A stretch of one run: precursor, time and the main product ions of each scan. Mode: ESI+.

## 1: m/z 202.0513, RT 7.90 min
peaks:
- {mz: 202.051, intensity: 999}
- {mz: 102.922, intensity: 122}
- {mz: 172.048, intensity: 118}

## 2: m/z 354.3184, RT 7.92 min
peaks:
- {mz: 354.320, intensity: 999}
- {mz: 331.301, intensity: 775}
- {mz: 332.291, intensity: 179}
- {mz: 331.247, intensity: 170}
- {mz: 313.293, intensity: 169}
- {mz: 349.319, intensity: 162}
- {mz: 314.290, intensity: 130}
- {mz: 117.069, intensity: 78}
- {mz: 95.021, intensity: 70}
- {mz: 251.281, intensity: 62}

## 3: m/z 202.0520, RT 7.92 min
peaks:
- {mz: 106.050, intensity: 999}

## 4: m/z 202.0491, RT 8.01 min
peaks:
- {mz: 202.051, intensity: 999}
- {mz: 143.073, intensity: 150}
- {mz: 175.082, intensity: 101}
- {mz: 185.088, intensity: 85}
- {mz: 184.118, intensity: 45}

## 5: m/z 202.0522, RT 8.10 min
peaks:
- {mz: 158.813, intensity: 999}

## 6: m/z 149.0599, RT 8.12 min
peaks:
- {mz: 105.036, intensity: 999}
- {mz: 104.998, intensity: 375}

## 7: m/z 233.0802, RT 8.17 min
peaks:
- {mz: 233.078, intensity: 999}
- {mz: 214.167, intensity: 142}

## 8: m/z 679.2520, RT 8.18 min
peaks:
- {mz: 365.136, intensity: 999}
- {mz: 337.106, intensity: 511}
- {mz: 366.141, intensity: 259}
- {mz: 338.112, intensity: 117}

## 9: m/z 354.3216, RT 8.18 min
peaks:
- {mz: 354.319, intensity: 999}
- {mz: 331.286, intensity: 891}
- {mz: 313.279, intensity: 315}
- {mz: 332.297, intensity: 269}
- {mz: 331.227, intensity: 265}
- {mz: 350.339, intensity: 261}
- {mz: 111.119, intensity: 238}
- {mz: 131.101, intensity: 230}
- {mz: 313.316, intensity: 196}
- {mz: 229.002, intensity: 184}

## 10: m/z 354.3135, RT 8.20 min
peaks:
- {mz: 331.307, intensity: 999}
- {mz: 332.309, intensity: 217}
- {mz: 313.274, intensity: 174}
- {mz: 147.089, intensity: 158}
- {mz: 135.085, intensity: 154}
- {mz: 313.296, intensity: 135}
- {mz: 333.313, intensity: 134}
- {mz: 349.344, intensity: 129}
- {mz: 125.139, intensity: 110}
- {mz: 117.078, intensity: 91}

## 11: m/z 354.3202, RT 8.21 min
peaks:
- {mz: 331.298, intensity: 999}
- {mz: 354.320, intensity: 836}
- {mz: 332.296, intensity: 300}
- {mz: 313.296, intensity: 258}
- {mz: 314.289, intensity: 193}
- {mz: 304.263, intensity: 153}
- {mz: 349.310, intensity: 138}
- {mz: 349.277, intensity: 128}
- {mz: 329.261, intensity: 125}
- {mz: 267.214, intensity: 110}

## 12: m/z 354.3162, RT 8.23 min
peaks:
- {mz: 331.311, intensity: 999}
- {mz: 354.318, intensity: 973}
- {mz: 332.295, intensity: 376}
- {mz: 313.306, intensity: 168}
- {mz: 131.100, intensity: 159}
- {mz: 117.076, intensity: 150}
- {mz: 349.295, intensity: 141}
- {mz: 127.081, intensity: 133}
- {mz: 150.092, intensity: 130}
- {mz: 313.281, intensity: 130}

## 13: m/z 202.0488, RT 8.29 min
peaks:
- {mz: 87.024, intensity: 999}

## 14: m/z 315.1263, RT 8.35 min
peaks:
- {mz: 149.063, intensity: 999}
- {mz: 105.032, intensity: 107}
- {mz: 313.271, intensity: 104}
- {mz: 175.017, intensity: 85}
- {mz: 279.186, intensity: 82}
- {mz: 313.333, intensity: 68}
- {mz: 150.034, intensity: 66}
- {mz: 251.198, intensity: 65}
- {mz: 255.052, intensity: 42}

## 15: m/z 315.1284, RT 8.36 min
peaks:
- {mz: 149.061, intensity: 999}
- {mz: 149.028, intensity: 160}
- {mz: 105.032, intensity: 116}
- {mz: 149.089, intensity: 58}
- {mz: 313.311, intensity: 55}
- {mz: 111.121, intensity: 48}

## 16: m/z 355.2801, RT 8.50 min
peaks:
- {mz: 355.278, intensity: 999}
- {mz: 245.167, intensity: 143}
- {mz: 353.275, intensity: 126}
- {mz: 230.141, intensity: 124}

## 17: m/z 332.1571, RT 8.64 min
peaks:
- {mz: 149.062, intensity: 999}
- {mz: 150.065, intensity: 478}
- {mz: 315.111, intensity: 262}
- {mz: 149.019, intensity: 197}
- {mz: 151.096, intensity: 189}
- {mz: 190.948, intensity: 189}
- {mz: 278.133, intensity: 189}
- {mz: 162.915, intensity: 174}
- {mz: 106.034, intensity: 170}
- {mz: 285.792, intensity: 158}

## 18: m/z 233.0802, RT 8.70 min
peaks:
- {mz: 233.082, intensity: 999}
- {mz: 189.116, intensity: 151}
- {mz: 168.046, intensity: 36}

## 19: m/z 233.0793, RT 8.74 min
peaks:
- {mz: 233.079, intensity: 999}
- {mz: 137.060, intensity: 147}
- {mz: 163.099, intensity: 106}

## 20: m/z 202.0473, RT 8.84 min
peaks:
- {mz: 202.049, intensity: 999}
- {mz: 202.104, intensity: 122}
- {mz: 201.047, intensity: 108}
- {mz: 202.207, intensity: 106}
- {mz: 200.965, intensity: 99}
- {mz: 201.903, intensity: 40}

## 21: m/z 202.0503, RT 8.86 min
peaks:
- {mz: 174.054, intensity: 999}
- {mz: 162.917, intensity: 682}

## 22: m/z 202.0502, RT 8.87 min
peaks:
- {mz: 202.048, intensity: 999}
- {mz: 109.092, intensity: 88}
- {mz: 174.047, intensity: 73}

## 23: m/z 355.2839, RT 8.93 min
peaks:
- {mz: 355.284, intensity: 999}
- {mz: 223.004, intensity: 160}
- {mz: 314.978, intensity: 152}
- {mz: 285.784, intensity: 144}

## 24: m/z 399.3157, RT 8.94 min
peaks:
- {mz: 229.208, intensity: 999}
- {mz: 221.126, intensity: 799}
- {mz: 175.126, intensity: 784}
- {mz: 199.075, intensity: 737}
- {mz: 397.308, intensity: 707}
- {mz: 299.177, intensity: 522}
- {mz: 182.149, intensity: 338}

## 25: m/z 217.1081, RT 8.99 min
peaks:
- {mz: 217.107, intensity: 999}
- {mz: 174.105, intensity: 136}

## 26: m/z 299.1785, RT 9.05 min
peaks:
- {mz: 299.178, intensity: 999}
- {mz: 239.102, intensity: 173}
- {mz: 251.238, intensity: 152}
- {mz: 297.150, intensity: 136}
- {mz: 284.144, intensity: 133}
- {mz: 268.181, intensity: 118}
- {mz: 280.191, intensity: 118}

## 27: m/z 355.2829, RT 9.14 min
peaks:
- {mz: 355.282, intensity: 999}
- {mz: 297.132, intensity: 90}
- {mz: 295.180, intensity: 43}

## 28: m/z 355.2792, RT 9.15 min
peaks:
- {mz: 355.280, intensity: 999}
- {mz: 283.158, intensity: 134}
- {mz: 252.163, intensity: 103}
- {mz: 222.029, intensity: 89}

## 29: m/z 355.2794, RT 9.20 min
peaks:
- {mz: 355.282, intensity: 999}
- {mz: 295.228, intensity: 92}
- {mz: 233.133, intensity: 85}
- {mz: 296.101, intensity: 76}
- {mz: 205.120, intensity: 71}
- {mz: 353.266, intensity: 67}
- {mz: 338.331, intensity: 47}
- {mz: 279.097, intensity: 45}
- {mz: 307.220, intensity: 41}

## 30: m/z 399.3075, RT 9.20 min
peaks:
- {mz: 399.312, intensity: 999}
- {mz: 337.101, intensity: 170}
- {mz: 265.174, intensity: 110}
- {mz: 163.064, intensity: 97}
- {mz: 381.352, intensity: 97}
- {mz: 99.042, intensity: 92}
- {mz: 321.941, intensity: 92}
- {mz: 341.255, intensity: 92}
- {mz: 261.255, intensity: 90}
- {mz: 397.310, intensity: 90}

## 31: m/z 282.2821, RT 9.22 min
peaks:
- {mz: 124.089, intensity: 999}
- {mz: 223.046, intensity: 774}
- {mz: 236.038, intensity: 724}
- {mz: 97.102, intensity: 712}
- {mz: 95.082, intensity: 600}
- {mz: 136.123, intensity: 562}
- {mz: 247.228, intensity: 512}
- {mz: 181.108, intensity: 500}
- {mz: 217.972, intensity: 500}
- {mz: 151.078, intensity: 487}

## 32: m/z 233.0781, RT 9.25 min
peaks:
- {mz: 233.079, intensity: 999}
- {mz: 114.877, intensity: 126}
- {mz: 191.888, intensity: 106}
- {mz: 190.908, intensity: 89}

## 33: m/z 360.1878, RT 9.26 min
peaks:
- {mz: 163.076, intensity: 999}
- {mz: 164.078, intensity: 195}
- {mz: 105.034, intensity: 105}
- {mz: 194.106, intensity: 105}
- {mz: 245.216, intensity: 100}
- {mz: 219.881, intensity: 86}
- {mz: 106.038, intensity: 76}
- {mz: 324.801, intensity: 76}
- {mz: 358.230, intensity: 66}
- {mz: 201.105, intensity: 64}

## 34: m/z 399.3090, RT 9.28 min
peaks:
- {mz: 399.305, intensity: 999}
- {mz: 287.139, intensity: 94}
- {mz: 337.104, intensity: 91}
- {mz: 74.930, intensity: 76}
- {mz: 109.103, intensity: 54}
- {mz: 338.104, intensity: 49}
- {mz: 397.306, intensity: 49}
- {mz: 338.129, intensity: 39}
- {mz: 379.311, intensity: 37}

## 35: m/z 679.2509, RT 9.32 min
peaks:
- {mz: 365.137, intensity: 999}
- {mz: 337.106, intensity: 483}
- {mz: 366.142, intensity: 230}
- {mz: 338.108, intensity: 84}
- {mz: 365.056, intensity: 50}

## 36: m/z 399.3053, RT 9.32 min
peaks:
- {mz: 82.939, intensity: 999}
- {mz: 218.225, intensity: 796}
- {mz: 397.384, intensity: 781}
- {mz: 337.068, intensity: 734}
- {mz: 397.256, intensity: 671}
- {mz: 247.042, intensity: 625}
- {mz: 337.115, intensity: 593}
- {mz: 338.328, intensity: 546}
- {mz: 339.114, intensity: 546}
- {mz: 290.131, intensity: 328}

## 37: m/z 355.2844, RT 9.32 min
peaks:
- {mz: 355.283, intensity: 999}
- {mz: 166.099, intensity: 85}
- {mz: 293.156, intensity: 85}
- {mz: 156.124, intensity: 81}
- {mz: 188.071, intensity: 66}
- {mz: 299.057, intensity: 30}

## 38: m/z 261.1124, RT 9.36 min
peaks:
- {mz: 261.113, intensity: 999}
- {mz: 146.087, intensity: 97}
- {mz: 215.174, intensity: 86}

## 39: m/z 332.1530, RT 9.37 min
peaks:
- {mz: 149.061, intensity: 999}
- {mz: 150.063, intensity: 149}
- {mz: 181.098, intensity: 142}
- {mz: 105.030, intensity: 103}
- {mz: 292.063, intensity: 100}
- {mz: 151.104, intensity: 94}
- {mz: 315.118, intensity: 78}
- {mz: 183.213, intensity: 73}
- {mz: 208.091, intensity: 65}
- {mz: 330.212, intensity: 54}

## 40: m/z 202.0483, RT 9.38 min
peaks:
- {mz: 202.050, intensity: 999}
- {mz: 182.046, intensity: 97}
- {mz: 185.123, intensity: 92}
- {mz: 156.168, intensity: 49}

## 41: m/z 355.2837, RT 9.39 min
peaks:
- {mz: 355.284, intensity: 999}
- {mz: 102.949, intensity: 112}
- {mz: 353.271, intensity: 100}
- {mz: 197.898, intensity: 86}
- {mz: 353.208, intensity: 76}
- {mz: 352.233, intensity: 74}
- {mz: 339.297, intensity: 57}
- {mz: 264.085, intensity: 36}

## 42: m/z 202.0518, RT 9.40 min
peaks:
- {mz: 202.052, intensity: 999}
- {mz: 87.029, intensity: 156}
- {mz: 155.978, intensity: 116}

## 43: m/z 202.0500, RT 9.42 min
peaks:
- {mz: 202.050, intensity: 999}
- {mz: 118.088, intensity: 32}

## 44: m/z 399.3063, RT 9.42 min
peaks:
- {mz: 399.301, intensity: 999}
- {mz: 338.321, intensity: 129}
- {mz: 339.098, intensity: 123}
- {mz: 360.982, intensity: 110}
- {mz: 369.136, intensity: 96}
- {mz: 211.094, intensity: 87}
- {mz: 397.309, intensity: 60}
- {mz: 338.113, intensity: 55}
- {mz: 397.360, intensity: 48}

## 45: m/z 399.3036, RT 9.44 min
peaks:
- {mz: 399.308, intensity: 999}
- {mz: 233.079, intensity: 151}
- {mz: 163.085, intensity: 86}
- {mz: 397.296, intensity: 86}
- {mz: 338.096, intensity: 80}
- {mz: 115.961, intensity: 52}

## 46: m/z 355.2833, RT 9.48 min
peaks:
- {mz: 353.268, intensity: 999}
- {mz: 222.055, intensity: 821}
- {mz: 282.254, intensity: 794}
- {mz: 311.164, intensity: 684}
- {mz: 319.983, intensity: 274}

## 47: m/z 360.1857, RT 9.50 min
peaks:
- {mz: 163.078, intensity: 999}
- {mz: 163.056, intensity: 243}
- {mz: 257.116, intensity: 127}
- {mz: 164.076, intensity: 111}
- {mz: 162.990, intensity: 83}
- {mz: 343.159, intensity: 83}
- {mz: 285.029, intensity: 55}

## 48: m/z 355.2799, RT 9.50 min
peaks:
- {mz: 355.285, intensity: 999}
- {mz: 353.103, intensity: 183}
- {mz: 281.110, intensity: 135}
- {mz: 213.061, intensity: 133}
- {mz: 301.227, intensity: 106}
- {mz: 353.165, intensity: 85}

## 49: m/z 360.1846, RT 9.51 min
peaks:
- {mz: 163.073, intensity: 999}
- {mz: 327.068, intensity: 114}
- {mz: 164.078, intensity: 111}
- {mz: 162.890, intensity: 106}
- {mz: 323.209, intensity: 100}
- {mz: 343.150, intensity: 78}
- {mz: 165.087, intensity: 44}

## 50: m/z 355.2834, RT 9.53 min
peaks:
- {mz: 355.287, intensity: 999}
- {mz: 222.058, intensity: 122}
- {mz: 217.168, intensity: 104}
- {mz: 353.271, intensity: 102}
- {mz: 125.059, intensity: 91}
- {mz: 169.120, intensity: 73}
- {mz: 198.190, intensity: 62}

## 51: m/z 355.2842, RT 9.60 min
peaks:
- {mz: 355.284, intensity: 999}
- {mz: 254.147, intensity: 111}
- {mz: 353.180, intensity: 102}
- {mz: 311.155, intensity: 77}
- {mz: 280.242, intensity: 64}
- {mz: 295.186, intensity: 49}
- {mz: 339.186, intensity: 47}
- {mz: 317.077, intensity: 25}

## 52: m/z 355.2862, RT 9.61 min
peaks:
- {mz: 355.284, intensity: 999}
- {mz: 222.043, intensity: 148}
- {mz: 282.045, intensity: 136}
- {mz: 239.116, intensity: 117}
- {mz: 266.976, intensity: 110}
- {mz: 353.192, intensity: 103}
- {mz: 353.277, intensity: 96}
- {mz: 353.315, intensity: 75}
- {mz: 283.189, intensity: 52}

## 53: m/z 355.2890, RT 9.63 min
peaks:
- {mz: 195.136, intensity: 999}
- {mz: 337.173, intensity: 773}
- {mz: 339.121, intensity: 719}
- {mz: 353.208, intensity: 693}
- {mz: 286.086, intensity: 666}
- {mz: 205.987, intensity: 626}
- {mz: 326.981, intensity: 533}
- {mz: 353.295, intensity: 520}

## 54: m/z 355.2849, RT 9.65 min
peaks:
- {mz: 355.280, intensity: 999}
- {mz: 222.053, intensity: 164}
- {mz: 337.241, intensity: 136}
- {mz: 111.118, intensity: 122}
- {mz: 338.197, intensity: 108}
- {mz: 353.232, intensity: 82}

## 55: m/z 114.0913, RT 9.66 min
peaks:
- {mz: 114.091, intensity: 999}
- {mz: 114.038, intensity: 194}
- {mz: 114.020, intensity: 115}

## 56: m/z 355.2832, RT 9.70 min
peaks:
- {mz: 355.284, intensity: 999}
- {mz: 222.051, intensity: 218}
- {mz: 135.120, intensity: 157}
- {mz: 338.339, intensity: 126}

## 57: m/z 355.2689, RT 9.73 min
peaks:
- {mz: 205.923, intensity: 999}
- {mz: 194.900, intensity: 895}
- {mz: 295.201, intensity: 790}
- {mz: 353.212, intensity: 760}
- {mz: 353.249, intensity: 597}
- {mz: 313.014, intensity: 552}
- {mz: 261.986, intensity: 507}
- {mz: 233.077, intensity: 492}
- {mz: 275.212, intensity: 447}

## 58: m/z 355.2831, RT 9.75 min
peaks:
- {mz: 355.284, intensity: 999}
- {mz: 353.261, intensity: 142}
- {mz: 353.199, intensity: 99}
- {mz: 222.052, intensity: 62}
- {mz: 348.860, intensity: 54}
- {mz: 330.855, intensity: 51}
- {mz: 101.072, intensity: 22}

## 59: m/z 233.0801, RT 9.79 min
peaks:
- {mz: 233.082, intensity: 999}
- {mz: 190.089, intensity: 73}
- {mz: 117.921, intensity: 37}

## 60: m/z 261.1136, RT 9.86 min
peaks:
- {mz: 199.045, intensity: 999}

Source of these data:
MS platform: maXis
Method: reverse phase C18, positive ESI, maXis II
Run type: blank
Study: Postmortem interval prediction using metabolomics - Soil samples during body decomposition
